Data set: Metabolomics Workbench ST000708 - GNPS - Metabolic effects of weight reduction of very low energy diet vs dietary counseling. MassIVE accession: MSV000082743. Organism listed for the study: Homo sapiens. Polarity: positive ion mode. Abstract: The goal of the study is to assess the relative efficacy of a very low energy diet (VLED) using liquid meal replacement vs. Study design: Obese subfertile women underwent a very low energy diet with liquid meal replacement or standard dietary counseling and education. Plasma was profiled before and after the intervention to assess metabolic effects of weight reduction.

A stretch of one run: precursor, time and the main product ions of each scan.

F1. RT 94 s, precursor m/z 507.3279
104.1054 16
184.0720 21
270.9637 6
313.2753 9
342.1959 6
403.2196 4
415.2133 5
419.2538 5
459.2424 33
459.2704 11
462.2890 16
478.3139 13
478.3357 16
496.3396 100
507.3255 91

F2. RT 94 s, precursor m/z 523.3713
125.0006 4
184.0736 100
185.0765 24
505.3507 10

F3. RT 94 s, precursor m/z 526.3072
104.1088 24
162.9407 22
203.0087 11
247.1932 12
459.2503 12
475.2041 8
491.3615 4
518.3228 17
526.3041 100

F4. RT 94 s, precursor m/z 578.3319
104.1079 15
146.9649 1
184.0721 2
221.0033 1
240.1016 4
266.0583 2
385.2137 2
403.2069 2
415.2162 4
415.2521 1
459.2352 3
462.2846 8
475.2226 5
518.3055 5
519.2609 6
520.3325 3
520.3589 1
526.2974 3
526.3231 4
560.3280 2
560.4817 1
561.1953 1
578.3295 100

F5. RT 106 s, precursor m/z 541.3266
104.1078 8
124.9975 1
162.9455 1
184.0746 2
192.9537 1
207.1657 1
316.9398 1
321.2084 3
339.2890 3
345.2717 1
372.1787 1
445.2038 1
445.2605 2
457.2005 7
469.4038 1
483.3579 1
502.7806 1
504.2794 4
504.3439 16
505.4227 2
506.4365 1
511.7910 5
523.4396 5
539.5884 1
541.3272 100

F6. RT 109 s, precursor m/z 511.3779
104.1086 4
124.9998 6
184.0731 100
185.0762 30
493.3478 20

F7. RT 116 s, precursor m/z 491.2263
117.0078 5
183.0397 13
229.0021 42
379.1043 10
435.1693 100
491.2325 19

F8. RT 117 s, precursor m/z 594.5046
95.0870 4
104.1122 9
184.0740 100
277.2199 6
279.2266 11
370.1943 13
447.3686 10
449.3554 7
493.3370 15
511.3375 13
511.3854 10
523.4342 23
534.3273 5
534.3485 8
541.4589 20
558.4554 30
559.4647 71
559.4908 26
576.4691 65
577.4738 11
577.5043 5
592.5161 8
594.5026 11

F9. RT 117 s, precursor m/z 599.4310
319.1936 100
470.2192 5
512.3622 7
599.4351 66

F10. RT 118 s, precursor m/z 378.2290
149.0997 6
256.9639 56
257.9673 42
279.0901 15
305.1295 17
319.1984 100
319.2209 9
320.2012 13
360.1175 9
361.1428 5
378.2274 7

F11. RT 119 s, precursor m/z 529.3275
86.0992 2
104.1067 9
133.0878 1
135.0943 1
136.9326 1
162.9467 3
184.0706 3
197.1378 1
222.0223 1
236.9931 3
240.0974 2
316.9458 2
327.2859 5
329.2119 2
330.2052 1
376.0114 1
429.2104 1
433.2085 3
433.2566 2
445.1764 1
445.2051 5
470.2710 4
490.7790 2
492.2704 6
492.3378 12
499.7971 5
512.4175 2
529.3291 100

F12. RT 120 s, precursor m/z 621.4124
104.1120 1
165.0932 1
184.0638 2
184.0810 2
213.0496 3
259.0086 1
277.2121 2
409.1157 4
465.1680 3
465.1841 6
466.1777 14
522.3762 3
561.2754 2
561.3389 2
561.3698 11
561.3963 3
562.3032 6
621.4177 100

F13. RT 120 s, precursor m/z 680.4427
104.1061 9
184.0707 14
262.0746 4
532.3461 13
540.3206 100
540.3561 10
540.8237 13
547.1821 10
620.3030 10
680.4492 70

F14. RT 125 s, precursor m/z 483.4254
89.0614 21
133.0859 32
134.0897 10
177.1127 15
178.1151 8
195.1264 4
283.1747 100
284.1787 91
466.3820 53

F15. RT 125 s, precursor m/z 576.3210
88.1131 22
119.0856 8
133.0652 1
263.1267 3
307.1142 1
397.1983 3
411.1784 1
531.2710 19
576.3235 100

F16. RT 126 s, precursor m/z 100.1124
55.0569 100
58.0687 6
83.0876 75
100.1141 77

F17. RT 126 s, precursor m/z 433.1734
57.0722 5
147.0211 7
147.1167 21
159.0796 4
163.0143 5
175.0171 5
205.0452 5
215.1454 10
223.0510 20
241.0618 6
244.9968 29
271.2042 15
279.1133 25
321.0298 53
335.1756 33
377.0925 100

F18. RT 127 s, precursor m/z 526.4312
89.0616 6
133.0851 12
177.1128 8
184.0728 55
185.0753 22
186.0769 18
223.0518 15
327.2014 41
397.0605 9
453.1218 29
508.3594 8
509.1822 82
509.4009 20
526.4282 100

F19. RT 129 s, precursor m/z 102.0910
60.0475 100
60.0841 11
102.0933 75

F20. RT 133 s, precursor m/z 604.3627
74.1001 11
116.1442 2
341.3094 5
487.2737 14
487.3048 3
531.2729 14
546.3484 47
550.4199 2
551.3972 2
604.3616 100

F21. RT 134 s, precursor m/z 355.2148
295.1942 100
355.2143 10

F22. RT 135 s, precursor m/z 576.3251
88.1144 6
119.0846 14
133.0665 4
235.1552 1
243.0954 2
263.1247 6
307.1273 2
397.2048 5
411.1809 3
531.2750 30
535.3465 2
546.3546 4
558.4319 1
558.4688 4
559.3145 2
559.4780 3
576.3257 100

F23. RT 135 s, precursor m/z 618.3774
88.1125 24
531.2614 2
558.4382 1
616.5213 2
618.3719 100

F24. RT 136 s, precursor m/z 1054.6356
524.3691 100
1054.6406 25

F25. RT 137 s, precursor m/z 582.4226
184.0731 10
506.3586 7
524.3695 100
582.4235 14

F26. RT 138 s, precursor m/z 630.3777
89.0606 3
100.1127 6
119.0836 4
133.0659 3
133.0847 3
134.0878 2
135.0855 3
177.1113 4
222.1398 1
263.1295 2
268.2903 2
307.1172 1
397.1850 1
397.2051 3
411.1850 1
415.2692 1
416.2539 15
417.2578 12
417.2843 2
447.2892 1
489.2923 2
489.3797 1
531.2478 2
531.2665 15
531.2884 12
613.4810 5
613.5195 2
630.3769 100

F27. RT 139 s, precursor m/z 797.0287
104.1072 5
184.0721 9
487.2655 6
487.2845 18
506.3642 11
524.3702 90
525.3690 7
546.3530 100
547.3574 5
797.0362 66

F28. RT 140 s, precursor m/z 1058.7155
487.2814 2
524.3697 6
538.3909 1
546.3541 3
797.0333 1
1047.7303 21
1048.7324 1
1048.7656 1
1058.7186 100

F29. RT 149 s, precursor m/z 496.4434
89.0602 14
133.0849 24
177.1111 12
283.1746 100
479.3938 28

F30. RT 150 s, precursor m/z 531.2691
119.0853 53
133.0648 11
235.1483 4
263.1241 6
397.2018 9
411.1755 5
471.2066 4
472.2976 5
531.2704 100

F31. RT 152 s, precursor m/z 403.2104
321.1993 7
321.2132 8
343.1966 12
368.3231 1
403.2116 100

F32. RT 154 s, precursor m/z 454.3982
89.0590 5
89.0685 6
90.0696 3
133.0909 23
134.0854 7
179.1137 4
239.1505 43
240.1540 53
241.1537 42
336.1832 5
377.3478 8
391.3513 6
391.3723 10
394.1905 8
410.3738 4
419.3554 27
437.3751 48
437.4321 6
454.4026 100

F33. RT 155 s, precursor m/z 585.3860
219.1729 69
220.1772 80
221.1806 34
465.3146 3
585.3894 100

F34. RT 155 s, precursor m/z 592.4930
279.2345 10
291.2310 9
339.2500 4
389.3384 7
403.3573 23
461.3604 14
521.4514 5
539.4464 9
557.4556 100
575.4675 86
592.4861 62

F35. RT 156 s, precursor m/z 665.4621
100.1111 24
184.0697 11
318.1346 6
446.1511 13
447.1570 27
555.2346 9
581.2484 10
638.2708 2
638.3047 9
654.3293 4
655.3443 4
659.2749 18
665.4644 100

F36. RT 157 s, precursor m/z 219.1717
54.9902 8
98.9765 100
158.9994 10
159.0301 32
203.1434 19
219.1738 54

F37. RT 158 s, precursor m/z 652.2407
579.2230 31
635.2846 100
635.3117 28

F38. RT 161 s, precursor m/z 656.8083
525.1812 10
527.1829 5
581.2410 36
582.2388 7
583.2468 21
584.2548 10
637.3032 100
638.3105 7
639.3082 58
640.3152 34
654.3287 14
656.8079 20

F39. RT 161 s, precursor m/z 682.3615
525.1761 3
581.2407 11
637.2992 18
652.3018 1
680.1888 2
682.3595 100

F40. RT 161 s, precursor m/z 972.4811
581.2398 17
637.3034 100
638.3071 11
654.3304 25
972.4800 18

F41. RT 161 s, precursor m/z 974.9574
525.1805 4
581.2393 17
637.3019 100
638.3073 18
639.3154 4
640.3183 6
654.3298 18
655.3310 5
659.2836 85
660.2877 8
974.9583 56

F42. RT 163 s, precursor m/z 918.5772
525.1805 5
581.2382 24
637.3026 100
918.5754 73

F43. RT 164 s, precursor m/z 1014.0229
376.3185 4
581.2382 19
637.3027 90
637.3580 10
638.3023 57
638.3492 14
654.3026 4
654.3385 29
655.3397 29
660.2772 11
695.9737 5
736.4064 100
737.4065 62
737.4447 20
738.4158 11
779.4064 5
975.4157 5
975.4377 5
984.3381 4
1014.0338 21

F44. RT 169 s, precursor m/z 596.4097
137.0594 16
403.3557 77
427.3588 4
468.3584 6
543.3655 21
543.4752 7
561.4863 21
578.4912 4
579.4968 9
596.4136 100

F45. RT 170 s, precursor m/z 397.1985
119.0848 48
129.0570 2
133.0641 17
135.0775 4
171.1196 5
216.9496 4
256.9651 7
263.1225 12
263.1371 4
276.9420 6
397.2037 100

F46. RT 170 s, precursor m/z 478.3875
88.1128 56
478.3923 100

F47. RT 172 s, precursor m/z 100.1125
53.0434 6
55.0573 100
83.0874 81
100.1144 98

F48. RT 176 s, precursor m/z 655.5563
59.0634 5
444.3414 6
526.1839 8
582.2463 37
638.3091 100
655.5609 48

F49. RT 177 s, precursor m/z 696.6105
100.1126 17
281.2513 5
317.2790 3
355.2146 8
356.2160 5
463.2383 2
576.2784 2
581.5330 16
593.2736 2
597.3043 2
634.4498 2
635.4659 2
636.3795 2
636.4182 4
636.4578 38
636.4911 3
638.4074 2
679.5069 2
696.6128 100

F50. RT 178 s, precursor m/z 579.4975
125.0914 2
171.0995 4
279.2372 2
281.2606 3
293.2415 2
391.3857 5
507.4505 2
534.2933 2
543.4758 21
559.7287 2
561.4838 43
579.4992 100

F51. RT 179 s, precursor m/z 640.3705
102.1303 24
119.0871 1
159.0831 2
163.1516 2
279.2388 3
297.2448 2
359.2156 3
539.2612 4
543.0617 3
558.3972 2
587.5136 8
605.5044 7
640.3729 100
